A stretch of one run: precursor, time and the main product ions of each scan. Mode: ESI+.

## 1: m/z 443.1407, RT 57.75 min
56.9790	6
121.1050	6
139.1001	15
148.9511	3
167.0220	3
185.0981	28
203.1391	100
222.0310	2
239.0470	5
240.0600	5
315.2111	3

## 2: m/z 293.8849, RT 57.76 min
56.9041	48
80.9950	18
100.9761	100
101.9950	62
156.9381	46
160.9970	87
164.1360	46
170.9460	22
198.8591	23
202.1840	30
204.1181	19
208.8411	17
221.0520	52
232.7500	32
233.1180	25
238.1980	62
244.9410	19
271.0091	18

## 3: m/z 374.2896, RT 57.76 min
73.1030	69
74.0160	77
91.0770	40
91.9630	48
100.1160	41
111.0880	36
212.9230	34
213.2600	50
233.1140	37
238.8390	33
286.1660	100
287.0481	48
287.8110	71
288.1341	71
303.1371	30
328.2541	35
356.1740	64
358.0591	55

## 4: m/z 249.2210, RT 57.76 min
56.9641	52
58.9500	21
69.0420	13
81.1061	13
85.9870	18
95.0640	16
105.0641	14
107.1280	16
109.0090	23
119.0111	13
123.0201	19
133.1601	27
137.0420	23
151.0091	12
160.1580	16
161.0770	100
193.0940	90
231.2381	22

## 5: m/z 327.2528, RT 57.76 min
56.9960	5
59.0280	5
66.9790	3
84.9711	3
95.0351	8
98.9430	100
123.1360	3
152.1400	5
153.0251	14
168.9670	2
171.1130	5
174.9081	19
215.1170	3
228.0510	7
229.0861	4
232.9760	26
251.0290	11
309.0110	2

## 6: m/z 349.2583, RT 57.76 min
56.9780	26
58.9141	4
69.0210	4
84.9020	6
96.9951	5
99.0000	4
119.1430	9
123.0310	5
146.9610	100
148.9040	19
155.1460	4
183.9941	9
229.0210	5
234.8190	4
237.2220	5
293.1221	7
302.9791	5
331.1711	4

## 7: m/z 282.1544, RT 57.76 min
54.9511	11
88.0510	36
142.0311	100

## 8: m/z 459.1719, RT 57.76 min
72.9390	12
91.0191	10
149.0210	8
166.8801	8
223.1031	3
224.9680	4
324.9810	3
340.9070	18
342.9731	4
358.9620	100
429.0870	37
445.0551	4

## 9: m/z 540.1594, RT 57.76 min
150.9470	10
222.8360	16
224.2080	12
225.0140	15
281.9430	12
283.9290	14
301.0120	100
301.8510	26
302.1550	13
303.2390	15
347.8610	14
351.8201	11
394.1170	10
411.4710	17
419.0320	30
421.7420	12
422.8221	14
531.3220	15

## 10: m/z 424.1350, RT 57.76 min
56.9881	23
71.0880	53
91.0780	19
99.1190	100
100.0560	24
155.0690	37
185.9970	24
243.2650	18
257.0911	18
286.7310	21
293.9871	24
310.6830	25
311.2050	23
355.0351	22
367.3370	29
381.9330	26
406.9290	18
408.7720	20

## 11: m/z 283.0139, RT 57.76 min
54.9001	14
56.0121	5
57.0150	4
88.0780	55
88.9940	23
142.0780	99
143.0181	100
252.1960	3
256.0370	2

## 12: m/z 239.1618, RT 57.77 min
56.9241	25
58.9660	15
69.0551	10
71.0941	9
73.0100	45
89.0470	43
90.9980	66
93.0470	13
94.9880	18
97.0740	10
105.0311	41
123.0950	19
133.1710	15
149.0460	9
163.1070	8
179.1510	12
182.9351	8
221.0880	100

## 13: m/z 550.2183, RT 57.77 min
91.0480	32
220.9150	27
222.0800	48
223.1000	73
224.0390	40
225.0930	44
226.0621	69
227.1400	51
239.0010	92
239.9460	100
241.0721	93
242.0750	37
296.0621	32
298.1110	39
301.9630	28
357.0431	28
370.1000	35
370.9630	39

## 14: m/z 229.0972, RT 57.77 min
54.9240	20
56.9940	7
68.9341	27
73.0821	5
83.1200	12
85.0420	5
88.0670	16
95.0851	13
100.0851	100
101.0181	7
105.0200	6
108.0151	32
111.0220	5
113.9510	18
115.0170	12
118.9850	5
123.0730	5
150.9861	16

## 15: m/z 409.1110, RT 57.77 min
56.9900	15
71.0081	30
97.0650	16
101.0071	14
121.0660	16
133.1240	12
211.0751	15
228.8090	70
229.1960	26
243.9300	25
270.8551	100
271.1810	26
286.1880	14
335.4030	17
345.3430	15
358.6810	16
362.7540	14
391.1750	17

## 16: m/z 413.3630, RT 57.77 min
54.9471	27
56.9870	34
71.0140	91
84.0721	31
84.9930	85
93.0240	30
100.0830	35
101.0721	25
111.0960	37
129.0360	100
146.8680	47
156.8791	39
170.9951	36
188.9371	44
209.0260	33
255.2890	27
301.1650	84
395.0691	52

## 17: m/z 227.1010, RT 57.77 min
54.9680	100
57.0310	3
72.9751	19
83.1021	50
84.9790	4
95.0060	3
107.1110	3
121.0080	4
122.9750	3
209.1510	2

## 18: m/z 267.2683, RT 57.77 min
56.9861	100
69.0320	40
83.1060	27
84.9030	85
95.1001	67
97.1270	45
99.0750	75
113.1551	26
121.1100	34
123.1031	41
133.0600	30
165.1421	26
168.8920	31
213.0230	30
225.0070	36
226.1100	39
244.0131	54
249.1120	81

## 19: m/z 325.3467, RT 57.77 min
56.9830	100
58.9550	13
69.0570	37
71.0750	36
83.0570	42
84.9941	21
94.9761	28
97.0430	22
101.0350	16
111.1201	18
123.0201	19
125.0730	36
135.0380	18
136.9600	11
159.1350	16
161.1300	14
283.0591	14
289.2801	22

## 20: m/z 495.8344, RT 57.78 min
195.2080	24
284.2790	32
335.7280	31
355.0640	21
360.8061	47
368.8560	23
374.3070	21
384.7060	55
388.8470	31
390.0090	27
390.9190	24
413.0400	31
417.9680	41
440.5321	29
451.1040	29
452.8200	33
468.9910	46
479.0611	100

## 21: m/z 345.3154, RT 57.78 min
73.0521	11
97.0820	10
115.0401	14
137.0490	7
141.0970	10
174.9820	7
187.0451	6
188.9370	11
203.8600	19
214.9160	8
222.0550	100
245.3050	6
246.9240	12
254.9960	9
258.7590	6
285.0970	9
327.1501	19
327.9550	9

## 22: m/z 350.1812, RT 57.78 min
56.0050	26
56.9250	28
72.8760	27
84.9670	39
89.0111	52
99.1230	77
119.1070	26
142.9090	56
146.9620	93
148.0320	100
171.1250	97
184.0430	52
215.1480	42
249.8580	39
255.9730	25
267.9680	25
294.0141	37
332.1580	48

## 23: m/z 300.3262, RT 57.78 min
56.9731	100
69.0490	17
71.1031	37
83.9730	19
85.0550	31
86.1170	20
95.0091	26
102.0681	14
110.8670	17
163.0231	13
193.1740	38
215.8761	13
240.0890	15
247.0060	13
265.1390	24
282.1550	13
283.2561	15
284.0990	24

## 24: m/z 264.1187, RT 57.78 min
56.9340	9
101.0850	9
109.0230	15
113.1410	9
124.0010	9
140.1310	14
155.0960	11
162.0440	17
163.0391	12
168.0580	11
190.0890	8
204.0700	57
218.0831	12
220.1731	13
221.9681	100
229.0410	9
246.2481	9
247.2770	10

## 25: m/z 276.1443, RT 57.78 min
57.0171	19
83.9540	17
93.0511	15
96.0340	17
99.0150	100
124.1601	16
129.0751	29
135.0150	29
141.8551	16
163.0741	35
175.0911	18
188.0191	21
195.1300	22
204.0470	18
217.1310	32
218.2241	17
222.0350	18
232.1071	26

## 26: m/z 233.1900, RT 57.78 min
56.9311	92
58.9090	40
68.9560	40
84.8810	49
95.0170	65
105.1171	46
119.0851	68
121.1130	73
131.0031	49
133.0230	44
145.0280	47
148.9470	47
159.0590	50
163.0460	77
175.2031	46
187.0041	49
191.0601	46
214.9770	100

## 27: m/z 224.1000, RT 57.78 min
44.9400	10
59.0481	11
73.0580	34
74.0371	13
74.9930	9
90.9780	15
92.0680	18
95.0931	12
121.9520	12
139.9650	38
147.9841	12
148.8970	56
149.9840	100
168.1011	22
178.0370	21
196.1130	21
206.0480	14
209.9191	17

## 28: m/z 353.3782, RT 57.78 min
56.9380	100
69.0990	18
71.0730	48
83.0670	68
85.0350	34
97.0790	60
98.9471	43
111.0870	49
137.0431	27
170.9300	16
185.0981	18
200.9920	16
253.0740	22
254.9980	26
294.8670	22
295.2240	25
307.1250	36
317.0920	46

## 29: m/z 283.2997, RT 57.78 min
54.8961	15
55.9250	9
56.9121	8
71.0130	3
86.0301	4
88.0591	59
89.0410	32
102.1241	3
110.0221	3
141.9660	85
143.0470	100
157.9750	4
177.1370	3
178.2121	3
223.9381	3
227.2051	4
230.9440	3
241.9540	6

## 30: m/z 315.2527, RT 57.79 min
54.9290	25
56.9520	33
69.0630	16
70.9911	20
81.0420	25
91.0450	58
92.0681	28
92.9980	14
97.0260	15
121.0750	45
138.9590	92
149.0020	49
150.9380	16
185.0530	27
203.0820	100
225.0690	15
226.0970	27
226.9270	15

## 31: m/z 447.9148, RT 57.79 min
72.9740	15
91.1250	15
99.0541	87
148.8730	22
149.9221	15
168.0110	13
209.0681	50
210.8730	43
320.8110	28
341.8670	15
343.0720	17
343.9830	12
359.1610	14
360.0410	16
360.9240	33
361.9320	100
372.9250	15
432.1591	16

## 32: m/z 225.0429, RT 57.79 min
54.9281	100
56.9651	3
69.0141	3
73.0041	19
83.0691	47
84.9520	4
95.1070	4
107.0640	3
121.0520	2
123.1151	2
135.0530	2
149.1330	2
199.2250	2
209.1740	4

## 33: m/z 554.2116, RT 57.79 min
90.9880	47
167.1570	33
220.9470	36
222.8880	38
223.2480	100
225.1260	71
226.9620	93
239.1130	56
240.8680	38
241.1860	56
243.1821	45
298.1380	34
300.9731	40
301.3111	34
355.2760	67
357.0530	39
370.9661	79
372.9361	42

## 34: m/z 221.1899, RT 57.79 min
57.0380	3
73.0291	100
75.0080	5
91.0110	92
93.0880	2
95.0071	4
105.0970	3
109.0650	3
137.0750	4
150.9130	2
161.0500	5
165.0230	2
175.0740	2
179.1560	5
193.0441	2
206.9930	4

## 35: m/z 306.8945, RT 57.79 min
56.9760	12
58.9841	100
82.9490	3
117.0410	9
120.9590	2
123.0671	8
135.0541	3
154.8621	3
251.1691	2
273.2180	2
290.8690	3

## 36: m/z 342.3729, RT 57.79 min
54.9920	21
56.9520	100
68.9630	17
70.9590	26
72.8800	35
74.0371	20
85.0880	56
86.0850	23
91.1020	49
94.9341	34
96.9190	46
99.0330	89
166.9980	15
180.9441	17
213.0140	19
236.1890	13
255.1050	18
324.2380	26

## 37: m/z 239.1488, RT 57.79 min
57.0140	25
58.9111	36
80.9681	21
82.9731	19
95.0850	19
105.0120	34
109.0800	21
111.0531	25
119.0650	18
121.0460	24
135.0691	25
136.9740	20
161.0690	24
177.1000	18
180.9620	18
201.0531	31
219.0030	18
237.0391	100

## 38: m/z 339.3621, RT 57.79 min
69.0060	67
70.8890	32
83.0060	100
85.0380	76
97.0341	74
107.0960	29
111.0290	64
121.1190	42
123.0280	58
125.1030	41
128.9851	33
154.0730	39
165.0301	28
197.8060	33
201.1110	39
219.0661	52
227.2401	33
229.0470	77

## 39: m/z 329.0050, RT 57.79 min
57.0290	5
91.0210	100
98.9890	34
149.0351	53
163.9341	4
171.0631	3
176.9081	4
178.1081	5
201.0630	3
217.2060	4
223.0041	24
239.9541	3
241.0580	20
255.2380	4
288.0231	4
295.1650	4
312.1471	5
313.2680	5

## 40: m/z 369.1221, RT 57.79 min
71.0870	16
72.9941	64
74.0030	19
90.9980	66
92.0891	19
101.0780	42
111.0020	56
112.0900	17
129.0780	63
129.9650	30
147.0541	28
166.9641	13
268.9860	13
284.9820	46
285.9641	100
299.9370	13
301.0730	13
356.1080	58

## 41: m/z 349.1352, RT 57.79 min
56.9490	12
58.9000	3
70.9850	4
99.0340	7
100.0991	5
118.9010	5
128.9580	3
143.8770	3
147.0560	100
149.0790	13
152.8421	3
161.2120	4
163.1901	3
228.8710	20
246.9180	5
261.1030	3
331.1500	5
332.1151	5

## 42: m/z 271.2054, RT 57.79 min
56.9550	70
69.0530	55
71.0171	38
81.0600	45
88.0560	67
95.0130	47
97.0610	35
99.1080	60
109.0141	38
121.0420	33
133.1050	31
135.0701	36
142.0941	100
144.8680	43
175.0761	33
183.0741	37
229.0571	62
253.2160	44

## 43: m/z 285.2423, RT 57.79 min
54.9490	19
56.9660	37
62.9161	12
71.0670	16
85.1210	12
88.0370	17
99.0611	41
111.9540	16
117.0500	18
142.0621	28
142.9850	20
144.1331	33
160.0000	100
171.9840	12
216.0300	53
244.0340	22
268.8150	27
270.9670	12

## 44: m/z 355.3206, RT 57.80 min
57.0070	4
72.9840	44
74.9251	2
87.0220	3
91.0430	74
93.0000	3
154.9190	2
267.0131	3
269.0600	16
285.0190	100
302.9290	5
337.1340	3

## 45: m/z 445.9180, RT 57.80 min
73.0030	27
91.0160	24
91.9930	7
99.0620	62
148.9670	21
149.9950	8
167.0401	16
168.0540	8
208.9730	11
225.1640	9
225.9480	5
325.1370	5
340.9391	7
341.9301	13
342.2680	5
344.0180	6
359.0100	39
359.9320	100

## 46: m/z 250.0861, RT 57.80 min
54.9330	12
56.9940	18
59.0331	16
79.0160	25
81.0170	23
83.0720	14
101.0750	35
105.0400	26
118.1551	14
160.9881	14
162.1100	28
176.1490	13
176.9961	11
204.0470	18
206.1120	11
221.9430	21
232.0970	62
250.0860	100

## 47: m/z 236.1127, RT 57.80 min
55.9811	15
56.9711	91
57.9821	22
59.0400	22
77.0280	12
94.8790	29
102.0521	10
104.0280	20
105.0410	21
135.0721	9
140.9520	47
159.0430	14
171.0341	11
174.8171	9
179.0130	23
180.0811	74
218.2210	15
219.0051	100

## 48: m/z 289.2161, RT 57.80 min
84.9400	23
99.0240	100
107.0150	21
109.0800	18
124.9030	21
137.1781	14
159.1560	29
161.1511	21
162.8220	31
163.9710	19
165.0660	17
171.0411	15
172.9721	16
175.1131	21
213.0381	13
217.1921	16
227.1601	14
271.1200	52

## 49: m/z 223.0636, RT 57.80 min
73.0240	33
74.9700	12
91.0880	8
91.9840	8
93.0760	18
100.0350	10
104.9670	10
121.9100	10
135.9800	11
140.0320	17
149.0610	31
150.0090	100
155.8940	9
165.0091	8
168.0220	14
178.0321	22
192.1230	10
196.0540	10

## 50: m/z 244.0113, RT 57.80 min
54.9980	25
56.9760	21
58.9590	18
109.1321	17
111.0231	26
115.0730	34
133.0530	35
149.0720	24
159.0440	25
163.0981	18
173.0411	20
177.0031	23
187.1130	16
201.1670	21
205.0901	20
218.9930	21
223.9890	100
229.1010	17

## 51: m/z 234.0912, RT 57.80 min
54.9660	14
56.9970	9
59.0530	4
71.0061	10
83.0150	10
84.9131	6
88.9840	8
93.0810	8
99.0400	5
100.9421	10
111.0431	50
121.9851	7
129.0490	11
155.0880	78
161.0531	5
173.0740	100
199.0680	13
217.0941	96

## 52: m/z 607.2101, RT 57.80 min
82.9571	20
86.0200	25
149.0521	20
166.9031	35
221.8891	23
225.1510	100
225.9310	59
226.9850	57
238.9930	93
239.9430	92
282.3270	19
295.1480	31
296.0161	33
440.8020	20
449.4520	50
551.6740	22
573.1860	19
590.2550	35

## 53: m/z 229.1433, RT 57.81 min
54.9940	15
57.0010	4
66.9500	5
69.0201	25
72.9870	4
83.0440	8
88.0480	6
100.1220	100
104.9700	4
108.0230	20
109.0370	5
110.9991	4
114.1170	15
115.1080	12
123.1160	3
141.1140	5
150.9830	11
211.1620	4

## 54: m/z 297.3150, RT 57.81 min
54.9470	33
56.9440	28
68.9621	12
70.9731	14
73.0140	23
81.0241	12
85.0860	12
91.0050	29
93.0760	12
97.0810	11
111.1490	9
225.0450	34
225.9561	19
226.9820	100
229.0390	14
266.9101	8
281.1100	10
282.9610	17

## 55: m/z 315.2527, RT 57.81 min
57.0030	100
70.0820	35
70.9720	66
81.0890	40
91.1180	50
92.0291	72
102.1130	27
111.0640	40
122.1100	48
140.1160	38
150.1361	35
185.9731	30
203.0020	51
204.1640	28
216.0551	53
227.1500	63
260.1020	93
281.1990	31

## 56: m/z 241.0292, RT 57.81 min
56.9171	100
69.0510	58
70.9930	41
81.0190	33
83.1010	75
85.0290	32
92.9750	29
95.0581	51
97.0460	34
100.0680	29
105.0370	43
111.0790	50
113.9531	31
123.1350	26
159.1271	29
197.0920	35
213.1360	27
223.0230	60

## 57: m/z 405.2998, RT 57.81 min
56.9380	55
70.9991	80
148.9450	81
221.0290	23
221.9711	32
223.2271	55
223.9831	40
224.9201	29
226.0490	100
227.0460	64
228.0301	38
229.7710	22
241.0311	69
241.9870	36
296.9481	36
298.2560	62
301.2771	28
302.0790	32

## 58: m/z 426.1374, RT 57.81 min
56.9940	9
71.0731	13
81.1060	3
97.0570	3
121.0640	11
139.1320	29
149.1000	3
157.0930	3
167.1700	2
185.0760	29
203.1360	100

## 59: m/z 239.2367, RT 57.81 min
56.9940	21
58.9101	15
72.9640	36
80.9930	11
89.0660	43
91.0130	69
95.0431	17
105.0750	33
111.1221	10
119.0710	12
123.0930	14
132.9570	12
148.9961	10
150.9581	10
162.9701	11
179.0200	8
193.1820	9
221.0681	100

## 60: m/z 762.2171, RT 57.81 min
73.0240	22
286.9100	31
299.0331	66
300.1760	31
301.1660	100
341.3260	21
357.1100	44
359.0301	100
360.0490	28
360.9541	70
361.7250	22
419.0580	33
449.3070	30
449.8071	24
524.3850	28
569.7680	30
587.4280	22
626.1431	22

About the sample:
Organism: Homo sapiens
Mass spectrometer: Orbitrap Eclipse
Preparation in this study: NIST SRM 1950 plasma lipid extract, capillary nanoLC, nanoelectrospray, Orbitrap Eclipse; data-dependent MS/MS acquired in Orbitrap or linear ion trap.
Sample: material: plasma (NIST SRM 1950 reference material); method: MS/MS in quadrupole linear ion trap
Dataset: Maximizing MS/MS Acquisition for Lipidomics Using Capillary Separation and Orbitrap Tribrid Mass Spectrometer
